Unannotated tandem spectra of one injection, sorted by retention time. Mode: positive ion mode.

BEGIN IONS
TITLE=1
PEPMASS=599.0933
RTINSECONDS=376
356.905 49
517.034 107
518.004 30
526.959 25
535.041 43
536.075 23
537.039 29
544.979 66
545.974 33
547.010 54
553.009 27
563.044 185
563.968 70
565.091 47
579.046 98
580.035 53
581.020 999
581.982 186
END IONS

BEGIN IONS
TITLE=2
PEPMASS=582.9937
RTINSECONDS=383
356.944 32
499.015 79
510.967 96
512.011 44
517.001 51
527.008 102
528.010 55
528.999 158
530.006 43
534.995 32
545.042 192
545.990 43
546.993 576
548.022 143
563.021 237
564.031 76
565.029 999
566.012 206
END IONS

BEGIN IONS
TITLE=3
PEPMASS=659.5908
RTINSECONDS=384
287.931 30
288.923 15
305.967 33
336.039 15
354.101 19
479.999 18
597.235 38
598.241 22
615.256 49
616.254 19
623.216 195
623.401 20
624.247 100
639.221 116
640.241 37
641.238 999
641.804 20
642.237 292
END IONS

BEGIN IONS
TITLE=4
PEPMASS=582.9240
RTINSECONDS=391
356.921 94
440.885 47
482.962 56
501.009 63
510.941 65
516.991 47
526.957 166
528.966 208
530.024 55
537.017 59
544.957 202
545.998 84
547.024 691
547.962 92
563.038 435
564.037 119
565.017 999
566.053 159
END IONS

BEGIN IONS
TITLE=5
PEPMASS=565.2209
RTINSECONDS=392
362.883 61
380.916 36
398.957 66
414.911 87
415.980 57
424.895 27
440.901 153
500.899 27
510.961 66
517.016 39
518.906 42
527.014 79
529.000 775
529.968 203
544.960 99
546.009 52
546.985 999
548.002 347
END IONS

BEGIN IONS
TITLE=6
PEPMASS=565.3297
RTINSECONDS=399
312.895 35
327.014 36
358.880 56
422.897 56
440.877 728
441.942 166
498.981 43
500.101 34
510.940 49
511.966 41
516.989 52
519.000 46
526.929 35
528.980 576
529.998 163
544.994 142
546.995 999
548.026 183
END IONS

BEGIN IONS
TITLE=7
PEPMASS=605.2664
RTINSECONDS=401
364.306 114
375.866 160
420.955 143
424.966 156
452.866 126
492.244 187
524.992 183
541.056 534
541.974 226
542.869 127
556.992 118
559.110 419
569.007 321
569.832 135
584.978 170
586.083 357
587.041 999
588.089 480
END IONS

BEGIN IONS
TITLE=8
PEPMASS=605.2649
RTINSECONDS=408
382.907 123
436.862 87
438.966 171
454.880 120
480.930 91
492.137 169
540.974 701
542.005 324
551.991 74
559.015 716
560.032 128
567.979 147
569.051 228
570.062 85
584.974 120
587.026 999
588.055 247
588.982 125
END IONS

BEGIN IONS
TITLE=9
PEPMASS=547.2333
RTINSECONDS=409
191.075 27
216.989 22
262.804 21
267.068 30
372.001 22
378.850 29
379.046 23
396.942 156
440.789 34
492.931 37
500.999 54
501.923 23
510.962 196
512.004 70
526.902 34
528.370 28
528.993 999
529.993 259
END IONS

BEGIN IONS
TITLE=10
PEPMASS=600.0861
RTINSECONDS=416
338.948 79
519.053 30
529.038 102
545.045 73
546.063 33
547.035 178
548.029 28
551.916 38
563.073 580
564.025 176
565.023 428
566.074 68
579.955 52
581.057 601
582.054 171
583.034 999
583.502 92
584.031 185
END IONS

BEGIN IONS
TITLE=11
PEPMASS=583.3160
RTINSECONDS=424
216.992 63
330.936 38
467.008 56
467.958 28
501.060 55
511.026 118
512.021 57
527.044 48
528.983 999
530.018 301
545.038 71
547.027 976
548.001 239
563.050 138
563.999 42
565.037 914
565.607 33
566.003 175
END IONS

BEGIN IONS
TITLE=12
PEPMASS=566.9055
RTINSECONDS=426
256.952 17
422.945 41
440.953 18
466.965 25
485.009 56
503.045 27
511.000 80
511.981 28
513.041 49
528.582 17
529.028 576
530.042 244
531.050 509
532.046 131
547.039 999
548.037 402
549.022 604
550.027 110
END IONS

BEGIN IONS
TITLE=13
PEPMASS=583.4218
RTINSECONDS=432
483.009 11
493.011 12
501.021 13
508.966 10
510.990 32
512.043 16
518.997 13
529.023 222
530.028 80
545.062 17
545.978 19
547.025 479
547.995 152
549.009 14
563.090 30
565.047 999
566.025 251
END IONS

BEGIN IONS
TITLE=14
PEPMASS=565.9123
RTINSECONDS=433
256.975 11
258.973 21
272.991 40
276.960 27
424.931 11
485.036 36
502.989 11
511.013 11
513.057 89
529.030 115
530.036 32
531.034 383
547.140 178
548.148 56
549.035 999
END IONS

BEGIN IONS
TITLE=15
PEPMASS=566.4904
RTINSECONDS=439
272.912 13
299.017 10
440.945 43
485.011 13
485.898 11
503.076 31
510.980 85
511.999 19
513.027 43
521.021 11
528.996 495
530.003 175
531.021 150
546.125 16
547.059 999
548.023 355
549.041 692
END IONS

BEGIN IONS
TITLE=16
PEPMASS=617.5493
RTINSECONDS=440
174.977 99
209.167 96
292.072 54
310.122 231
338.031 448
339.042 82
397.026 56
415.173 78
425.097 569
426.088 57
443.059 999
444.033 165
512.159 149
513.122 60
597.074 71
598.043 106
599.237 106
600.262 77
END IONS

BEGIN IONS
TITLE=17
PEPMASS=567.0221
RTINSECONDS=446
256.924 30
257.983 13
274.974 15
292.967 18
513.016 59
514.011 27
529.054 15
531.012 411
531.993 145
547.158 32
549.027 999
550.011 220
END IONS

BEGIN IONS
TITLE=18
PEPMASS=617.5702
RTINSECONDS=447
262.041 220
310.114 478
311.076 203
338.038 856
339.082 279
425.020 381
443.077 999
444.036 225
494.105 205
573.841 182
582.932 199
584.999 260
597.054 374
597.968 259
598.983 212
600.920 240
602.957 346
603.869 247
END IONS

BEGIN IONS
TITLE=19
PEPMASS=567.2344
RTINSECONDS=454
256.978 19
274.942 11
512.987 26
514.034 16
528.968 19
530.019 12
531.020 217
532.027 102
547.102 55
549.018 999
549.986 259
END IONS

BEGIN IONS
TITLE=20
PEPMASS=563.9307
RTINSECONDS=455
282.923 113
454.973 85
480.944 120
482.961 124
498.990 598
499.966 145
501.001 105
508.966 176
509.941 94
516.989 828
518.038 302
519.100 164
527.008 542
527.984 177
529.008 233
545.016 999
545.969 290
547.017 423
END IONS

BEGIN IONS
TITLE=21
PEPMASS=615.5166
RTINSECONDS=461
268.940 17
287.963 141
288.936 25
305.966 111
310.045 49
328.110 22
393.083 17
397.107 37
454.067 42
455.056 18
466.133 47
553.217 16
569.169 17
571.201 261
572.225 64
587.228 40
597.183 999
598.162 316
END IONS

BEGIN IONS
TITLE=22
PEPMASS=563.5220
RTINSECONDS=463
337.150 71
438.917 73
496.994 285
498.028 140
499.009 281
509.009 98
514.964 75
516.992 248
518.900 88
524.959 329
525.853 76
526.038 73
526.916 242
542.985 507
544.007 193
545.004 999
546.005 222
546.995 83
END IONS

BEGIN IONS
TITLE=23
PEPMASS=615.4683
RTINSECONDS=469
268.865 21
287.887 106
288.920 34
305.946 81
307.177 25
310.036 49
339.162 21
397.048 26
415.005 25
454.073 32
466.189 57
570.183 24
571.200 230
572.197 50
587.164 26
596.188 38
597.190 999
598.191 299
END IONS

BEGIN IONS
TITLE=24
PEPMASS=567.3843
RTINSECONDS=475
503.015 15
512.979 87
513.947 23
531.038 907
531.997 309
547.044 70
547.995 15
549.007 999
550.010 334
END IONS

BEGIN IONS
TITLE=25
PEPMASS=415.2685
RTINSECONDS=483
114.998 19
117.042 15
119.060 999
120.090 63
126.920 80
129.009 14
132.993 165
151.009 26
199.032 27
246.085 24
246.892 62
247.826 13
258.983 31
276.932 96
278.977 44
294.939 280
397.027 109
397.992 18
END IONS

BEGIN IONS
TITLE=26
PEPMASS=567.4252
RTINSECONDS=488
256.950 15
276.965 10
513.013 66
514.044 21
531.033 837
531.999 307
549.026 999
549.985 269
END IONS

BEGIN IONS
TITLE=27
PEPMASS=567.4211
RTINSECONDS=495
272.941 28
513.025 58
514.082 32
531.019 934
531.987 335
549.023 999
549.556 10
550.003 290
END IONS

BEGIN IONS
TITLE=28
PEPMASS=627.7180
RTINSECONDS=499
184.957 70
209.107 111
271.980 81
272.951 107
289.955 179
310.076 62
338.063 255
339.068 46
356.098 80
441.079 46
498.171 65
522.227 142
523.193 58
582.200 234
583.203 110
609.288 197
610.251 999
611.230 311
END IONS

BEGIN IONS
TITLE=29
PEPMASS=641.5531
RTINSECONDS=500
224.195 26
268.884 24
287.962 150
288.943 23
305.971 107
307.988 23
336.049 47
354.041 37
423.054 47
480.081 46
481.128 34
492.209 54
493.067 30
597.246 269
598.231 68
613.205 24
623.230 999
624.195 328
END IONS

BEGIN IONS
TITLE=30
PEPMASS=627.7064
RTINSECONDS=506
184.957 62
209.110 51
272.014 76
272.970 86
289.933 126
310.190 57
338.059 193
339.049 49
356.027 61
469.101 45
481.097 56
522.157 119
582.236 236
583.211 77
607.134 65
609.279 136
610.230 999
611.224 341
END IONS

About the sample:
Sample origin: Fungi
Instrument: amaZon X
Preparation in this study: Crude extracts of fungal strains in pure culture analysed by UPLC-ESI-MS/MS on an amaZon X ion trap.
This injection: material: crude extract of pure fungal culture; method: UPLC-ESI-MS/MS, amaZon X; setting: root endosphere isolate
Title: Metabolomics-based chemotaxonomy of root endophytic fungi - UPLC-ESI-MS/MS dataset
